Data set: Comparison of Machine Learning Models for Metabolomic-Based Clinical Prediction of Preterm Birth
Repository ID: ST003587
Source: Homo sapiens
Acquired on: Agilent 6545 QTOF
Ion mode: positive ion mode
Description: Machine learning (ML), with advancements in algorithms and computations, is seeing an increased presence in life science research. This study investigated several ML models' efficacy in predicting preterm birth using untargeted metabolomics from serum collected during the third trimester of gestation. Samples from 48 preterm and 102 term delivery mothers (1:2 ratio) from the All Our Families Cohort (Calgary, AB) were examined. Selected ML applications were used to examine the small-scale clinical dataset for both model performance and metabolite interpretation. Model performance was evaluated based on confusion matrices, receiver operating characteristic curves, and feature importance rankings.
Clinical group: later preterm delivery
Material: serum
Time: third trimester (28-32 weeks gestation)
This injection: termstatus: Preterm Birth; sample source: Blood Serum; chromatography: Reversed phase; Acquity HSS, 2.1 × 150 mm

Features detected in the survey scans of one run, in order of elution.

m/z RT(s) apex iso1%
257.106 447 6.2e2 -
307.151 447 5.9e2 -
129.057 447 5.0e2 -
235.130 447 4.2e2 -
156.051 447 3.3e2 -
187.004 447 3.1e2 -
288.290 447 3.0e2 -
403.035 447 2.7e2 -
353.193 447 3.7e2 -
279.156 448 6.8e2 -
90.976 448 4.0e2 -
245.115 448 1.4e3 -
385.182 448 6.1e2 -
151.567 448 4.1e2 -
325.162 448 3.0e2 -
293.172 448 9.4e2 -
290.268 449 1.3e3 -
289.139 449 3.8e2 -
313.198 449 7.9e2 -
310.201 449 4.2e2 -
293.136 449 8.3e2 -
281.135 449 5.9e2 -
359.204 449 2.8e2 -
282.114 450 3.3e2 -
249.146 450 7.7e2 -
98.962 450 2.9e2 -
237.146 451 1.2e3 -
311.146 451 6.1e2 -
295.188 451 4.1e2 -
205.120 451 3.5e2 -
211.130 452 1.1e3 -
247.130 452 6.7e2 -
277.141 452 4.7e2 -
104.008 452 2.7e2 -
90.976 452 2.7e2 -
462.279 453 6.9e2 -
484.292 453 5.8e2 62
528.318 453 4.5e2 -
337.161 453 6.4e2 -
506.305 453 5.4e2 -
295.151 453 3.9e2 -
440.266 454 7.3e2 47
418.754 454 3.9e2 -
393.187 454 4.8e2 -
158.002 454 4.3e2 -
367.210 454 5.1e2 -
124.087 454 3.6e2 -
462.781 455 3.5e2 -
122.097 455 3.4e2 -
272.258 455 4.5e2 -
637.411 455 3.1e2 -
418.253 455 7.1e2 -
681.437 455 4.0e2 -
329.156 455 3.4e2 -
104.008 455 3.4e2 -
725.463 455 3.1e2 -
307.151 456 3.0e2 -
158.154 456 1.2e3 -
396.240 456 5.7e2 -
275.088 456 5.4e2 -
90.976 456 3.3e2 -
302.214 456 7.7e2 -
374.226 456 3.9e2 -
550.331 456 3.2e2 -
309.145 456 3.0e2 -
239.126 457 9.7e2 -
148.562 457 4.2e2 -
301.141 457 9.4e2 -
124.015 458 3.2e2 -
88.933 458 2.8e2 -
101.950 459 9.7e2 -
381.187 459 2.8e2 -
225.128 460 5.4e2 -
89.940 460 3.9e2 -
184.986 460 3.5e2 -
500.377 460 3.1e2 -
286.143 460 4.2e2 -
177.007 460 3.7e2 -
385.182 460 2.9e2 -
249.109 460 2.9e2 -
277.141 461 7.7e2 -
315.215 461 5.8e2 -
549.355 462 3.6e2 -
309.166 462 3.0e2 -
203.104 462 8.1e2 -
548.339 462 7.9e2 -
181.123 463 4.9e2 -
206.118 463 4.0e2 -
285.257 463 8.3e2 -
343.294 463 3.0e2 -
268.188 463 1.4e3 -
279.156 463 8.7e2 -
253.140 463 6.3e2 -
237.146 464 5.9e2 -
90.976 464 3.6e2 -
271.190 465 9.6e2 -
289.201 465 6.8e2 -
184.591 465 4.6e2 -
407.203 465 3.5e2 -
104.008 465 3.6e2 -
208.134 465 7.7e2 -
180.102 465 5.2e2 -
111.968 465 3.3e2 -
483.255 465 3.0e2 -
213.128 466 5.0e2 -
156.965 466 3.1e2 -
147.031 466 5.6e2 -
321.145 466 3.1e2 -
329.194 466 3.2e2 -
247.130 467 4.4e2 -
333.165 467 3.4e2 -
110.009 467 2.9e2 -
316.188 467 5.2e2 -
363.213 467 3.5e2 -
255.168 467 5.8e2 -
294.206 467 3.2e2 -
263.161 468 1.6e3 -
145.035 468 3.8e2 -
122.097 468 3.7e2 -
214.918 468 2.7e2 -
264.163 469 3.7e2 -
291.157 469 3.0e2 -
281.172 469 5.1e2 -
172.169 469 6.2e2 -
405.188 470 8.3e2 -
180.136 471 1.4e3 -
391.208 471 5.7e2 -
351.215 471 4.3e2 -
139.581 471 4.1e2 -
64.016 471 3.1e2 -
253.178 471 1.2e3 -
251.125 471 5.6e2 -
231.251 471 3.8e2 -
119.068 471 2.8e2 -
89.940 471 2.7e2 -
483.255 472 5.8e2 -
431.261 472 9.0e2 -
247.167 472 3.7e2 -
411.197 472 3.3e2 -
214.253 472 3.1e2 -
413.135 473 2.9e2 -
601.364 473 2.8e2 -
340.284 473 3.9e2 -
943.988 473 3.3e2 -
295.151 473 3.2e2 -
557.339 474 4.6e2 -
262.178 474 4.1e2 -
110.009 474 3.6e2 -
403.265 474 1.2e3 -
579.363 474 4.3e2 -
359.240 474 4.2e2 -
535.828 474 3.1e2 -
491.800 474 3.0e2 -
503.318 475 7.5e2 -
279.193 475 3.6e2 -
295.188 475 3.4e2 -
70.991 475 3.0e2 -
557.841 475 2.8e2 -
447.289 475 9.9e2 -
535.338 475 5.0e2 -
207.135 475 4.5e2 -
89.940 475 2.7e2 -
145.035 475 3.6e2 -
88.932 475 3.2e2 -
309.167 475 2.8e2 -
315.213 476 4.3e2 -
156.966 476 3.3e2 -
159.964 476 3.0e2 -
339.177 476 4.1e2 -
513.313 476 5.3e2 50
129.000 477 3.6e2 -
138.006 477 3.1e2 -
239.162 477 9.5e2 -
150.016 477 7.8e2 -
238.021 477 6.2e2 -
459.068 477 5.8e2 -
158.520 477 4.7e2 -
162.039 477 3.4e2 -
150.514 477 3.3e2 -
302.999 477 7.3e2 -
258.534 477 6.1e2 -
469.287 477 6.1e2 -
180.963 477 4.2e2 -
328.151 477 3.8e2 -
171.027 477 3.3e2 -
224.074 478 1.2e3 -
219.048 478 1.0e3 -
321.166 478 6.9e2 -
179.014 478 6.5e2 -
90.976 478 3.8e2 -
491.313 478 8.2e2 -
303.156 478 8.1e2 -
212.088 479 4.8e2 -
225.195 479 3.4e2 -
385.221 479 7.2e2 -
379.208 479 5.5e2 -
172.169 480 1.1e3 -
425.260 480 4.7e2 -
223.166 480 3.1e2 -
172.956 480 2.9e2 -
277.141 481 6.7e2 -
86.517 481 3.7e2 -
249.146 482 1.2e3 -
130.966 482 7.3e2 -
265.177 482 3.6e2 -
70.991 482 3.2e2 -
279.156 482 3.1e2 -
177.007 482 4.3e2 -
247.131 483 6.3e2 -
385.137 483 4.3e2 -
221.151 483 1.5e3 -
225.148 483 3.3e2 -
332.183 484 3.9e2 -
223.130 484 3.8e2 -
261.109 485 5.4e2 -
160.957 485 5.3e2 -
403.251 485 3.6e2 -
159.964 485 3.4e2 -
158.002 485 2.7e2 -
209.154 486 6.5e2 -
321.145 486 3.3e2 -
358.294 486 6.0e2 -
307.187 486 4.8e2 -
143.958 486 2.9e2 -
212.089 487 1.2e3 -
70.013 487 5.7e2 -
943.988 487 3.1e2 -
385.221 487 1.1e3 -
367.210 487 8.8e2 -
232.601 487 4.7e2 -
88.933 487 3.2e2 -
140.961 487 2.9e2 -
402.248 487 4.1e2 -
110.008 487 2.9e2 -
425.214 488 4.8e2 -
265.104 488 8.7e2 -
325.161 489 2.9e2 -
305.172 490 3.7e2 -
89.940 490 3.0e2 -
369.224 491 8.1e2 -
305.209 491 4.5e2 -
70.991 491 3.6e2 -
122.097 491 3.4e2 -
607.396 491 3.0e2 -
311.145 491 2.8e2 -
299.182 492 1.3e3 -
265.150 492 1.1e3 -
244.638 492 8.2e2 -
488.267 492 4.5e2 -
285.066 492 4.1e2 -
156.966 492 3.9e2 -
257.071 492 3.6e2 -
432.310 492 1.7e3 22
297.166 492 1.1e3 -
494.284 492 4.3e2 -
606.381 493 6.4e2 -
223.167 493 3.8e2 -
268.263 493 3.0e2 -
265.177 493 3.8e2 -
240.121 493 1.2e3 -
219.135 494 7.1e2 -
299.146 494 7.4e2 -
92.503 494 3.1e2 -
329.314 494 3.7e2 -
253.140 495 5.8e2 -
275.122 495 4.0e2 -
586.360 495 3.5e2 -
564.347 495 4.3e2 -
122.097 495 3.8e2 -
70.991 495 3.7e2 -
323.145 495 3.6e2 -
608.374 495 3.0e2 -
405.187 495 1.6e3 21
213.148 495 3.6e2 -
425.136 495 3.5e2 -
316.188 496 4.9e2 -
258.279 496 4.1e2 -
343.208 496 3.6e2 -
307.151 496 3.0e2 -
291.206 497 4.9e2 -
259.130 497 4.4e2 -
214.918 497 2.8e2 -
122.054 497 1.0e3 -
127.072 497 6.1e2 -
943.988 497 4.2e2 -
386.252 497 3.5e2 -
303.215 498 8.8e2 -
269.208 498 3.5e2 -
285.206 498 9.8e2 -
191.599 498 4.5e2 -
542.334 498 3.6e2 -
159.964 498 2.9e2 -
520.321 498 4.3e2 -
522.284 498 3.2e2 -
335.182 499 7.5e2 -
295.152 499 3.8e2 -
279.156 499 3.8e2 -
90.947 499 3.0e2 -
90.976 500 3.9e2 -
97.968 500 3.1e2 -
280.189 500 6.1e2 -
253.178 501 5.9e2 -
498.307 501 4.5e2 -
235.131 501 3.2e2 -
412.320 502 5.7e2 -
254.120 502 6.7e2 -
637.411 502 3.9e2 -
279.192 503 8.3e2 -
255.157 503 6.0e2 -
343.208 503 3.0e2 -
263.161 503 1.7e3 17
453.178 503 1.4e3 19
476.185 503 8.9e2 -
311.146 503 7.5e2 -
175.112 503 6.0e2 -
413.191 503 3.0e2 -
221.117 503 1.0e3 -
232.590 503 1.0e3 -
388.200 503 8.2e2 49
459.195 503 7.3e2 -
233.590 503 6.8e2 -
305.208 503 3.8e2 -
470.168 503 3.6e2 -
468.143 503 3.1e2 -
178.581 504 7.2e2 -
414.294 504 6.8e2 -
449.168 504 3.9e2 -
203.107 504 3.0e2 -
234.588 504 2.9e2 -
368.176 504 2.9e2 -
450.320 504 1.5e3 24
593.385 504 5.1e2 -
476.294 504 5.1e2 -
374.163 504 5.0e2 -
199.094 504 4.9e2 -
212.077 504 3.9e2 -
208.099 504 3.9e2 -
265.149 504 3.2e2 -
183.175 504 3.0e2 -
472.302 504 1.3e3 25
339.153 504 7.7e2 -
262.144 504 6.7e2 -
233.153 504 6.1e2 -
432.310 504 5.5e2 -
367.171 505 1.4e3 -
269.172 505 8.6e2 -
347.182 505 4.5e2 -
467.166 505 5.6e2 -
172.052 505 4.1e2 -
223.097 505 1.7e3 -
307.048 505 5.8e2 -
104.008 505 2.8e2 -
151.539 506 1.6e3 20
231.135 506 4.6e2 -
156.965 506 3.7e2 -
454.282 506 3.6e2 -
275.161 506 8.7e2 -
379.208 506 5.6e2 -
209.118 507 3.5e2 -
549.359 507 8.3e2 -
251.127 507 6.1e2 -
265.177 507 3.2e2 -
255.099 508 4.6e2 -
159.964 508 3.0e2 -
505.333 509 1.1e3 27
143.958 509 3.3e2 -
281.172 509 3.2e2 -
333.203 509 1.1e3 -
439.229 509 4.8e2 -
128.951 510 1.5e3 -
96.961 510 8.1e2 -
561.359 510 6.1e2 -
461.307 510 1.3e3 24
70.991 510 3.9e2 -
489.302 511 6.2e2 -
86.517 511 3.0e2 -
363.177 511 1.2e3 -
219.175 511 4.4e2 -
92.006 511 3.1e2 -
158.002 511 2.9e2 -
339.177 512 7.7e2 -
177.006 512 2.7e2 -
176.143 513 1.8e3 -
231.135 513 9.5e2 -
186.957 513 1.1e3 -
305.208 513 1.1e3 28
90.948 513 3.2e2 -
269.208 514 6.8e2 -
489.109 514 3.0e2 -
186.186 515 5.5e2 -
473.145 515 8.9e2 -
89.008 515 7.6e2 -
282.278 515 3.0e2 -
943.989 515 2.8e2 -
437.192 516 1.4e3 -
417.281 516 1.4e3 23
321.166 516 3.8e2 -
156.965 516 3.7e2 -
265.572 516 3.7e2 -
335.181 516 3.4e2 -
